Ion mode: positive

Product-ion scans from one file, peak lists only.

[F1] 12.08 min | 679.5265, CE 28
       mass  norm. int.
=======================
    75.5043          49
   679.5250        1000

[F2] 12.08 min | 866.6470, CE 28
       mass  norm. int.
=======================
   866.6461        1000

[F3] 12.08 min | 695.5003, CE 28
       mass  norm. int.
=======================
   695.4981        1000

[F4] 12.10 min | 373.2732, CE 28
       mass  norm. int.
=======================
   355.2628        1000

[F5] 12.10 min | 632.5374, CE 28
       mass  norm. int.
=======================
   632.5370        1000

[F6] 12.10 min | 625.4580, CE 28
       mass  norm. int.
=======================
   625.4579        1000

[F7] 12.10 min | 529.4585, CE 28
       mass  norm. int.
=======================
   529.4590        1000

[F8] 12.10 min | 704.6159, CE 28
       mass  norm. int.
=======================
   704.6151        1000

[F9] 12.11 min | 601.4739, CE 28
       mass  norm. int.
=======================
   601.4734        1000

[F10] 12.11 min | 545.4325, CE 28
       mass  norm. int.
=======================
   280.1322         108
   545.4321        1000

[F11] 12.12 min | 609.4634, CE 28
       mass  norm. int.
=======================
   609.4678        1000

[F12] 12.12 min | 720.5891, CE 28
       mass  norm. int.
=======================
    80.0672          46
   720.5895        1000

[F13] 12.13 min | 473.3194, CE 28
       mass  norm. int.
=======================
    52.5917          51
   200.0616         230
   473.3189        1000

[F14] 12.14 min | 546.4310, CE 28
       mass  norm. int.
=======================
   151.0749         227
   268.1324         126
   280.1323        1000
   281.1360         166
   546.4293         707

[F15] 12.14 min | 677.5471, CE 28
       mass  norm. int.
=======================
   677.5470        1000

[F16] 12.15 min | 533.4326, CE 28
       mass  norm. int.
=======================
   533.4319        1000

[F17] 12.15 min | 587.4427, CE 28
       mass  norm. int.
=======================
   587.4399        1000

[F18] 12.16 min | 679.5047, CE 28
       mass  norm. int.
=======================
   679.5042        1000

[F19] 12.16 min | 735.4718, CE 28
       mass  norm. int.
=======================
   734.4551         120
   735.4696        1000

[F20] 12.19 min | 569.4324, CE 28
       mass  norm. int.
=======================
   568.4284         171
   569.4315        1000

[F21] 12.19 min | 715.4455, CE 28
       mass  norm. int.
=======================
   715.4443        1000

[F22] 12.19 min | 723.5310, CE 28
       mass  norm. int.
=======================
    80.3941        1000

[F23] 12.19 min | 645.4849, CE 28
       mass  norm. int.
=======================
   644.5289         127
   645.4835        1000

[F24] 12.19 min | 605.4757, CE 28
       mass  norm. int.
=======================
    57.0702         267
   605.4747        1000

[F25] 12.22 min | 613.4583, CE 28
       mass  norm. int.
=======================
   612.4514         134
   613.4578        1000

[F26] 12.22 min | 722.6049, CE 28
       mass  norm. int.
=======================
   722.6049        1000

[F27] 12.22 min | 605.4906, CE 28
       mass  norm. int.
=======================
    67.2778          47
   605.4874        1000

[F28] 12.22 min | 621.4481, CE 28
       mass  norm. int.
=======================
   621.4476        1000

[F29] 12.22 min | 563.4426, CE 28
       mass  norm. int.
=======================
   563.4435        1000

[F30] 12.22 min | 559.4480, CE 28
       mass  norm. int.
=======================
   165.0909         526
   559.4470        1000

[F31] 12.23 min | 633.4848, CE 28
       mass  norm. int.
=======================
   632.4714          79
   633.4839        1000

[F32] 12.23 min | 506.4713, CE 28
       mass  norm. int.
=======================
   506.4707        1000

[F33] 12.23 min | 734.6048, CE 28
       mass  norm. int.
=======================
   733.4515         176
   734.4611         104
   734.6035        1000

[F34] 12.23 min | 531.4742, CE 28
       mass  norm. int.
=======================
   531.4739        1000

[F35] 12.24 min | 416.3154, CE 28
       mass  norm. int.
=======================
    76.0396         300
   416.3144        1000

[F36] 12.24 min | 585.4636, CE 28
       mass  norm. int.
=======================
   585.4636        1000

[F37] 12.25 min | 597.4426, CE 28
       mass  norm. int.
=======================
   597.4424        1000

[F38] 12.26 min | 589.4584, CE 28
       mass  norm. int.
=======================
   589.4565        1000

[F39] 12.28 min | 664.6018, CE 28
       mass  norm. int.
=======================
   380.3301         121
   664.6004        1000

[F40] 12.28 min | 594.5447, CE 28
       mass  norm. int.
=======================
   297.2779        1000
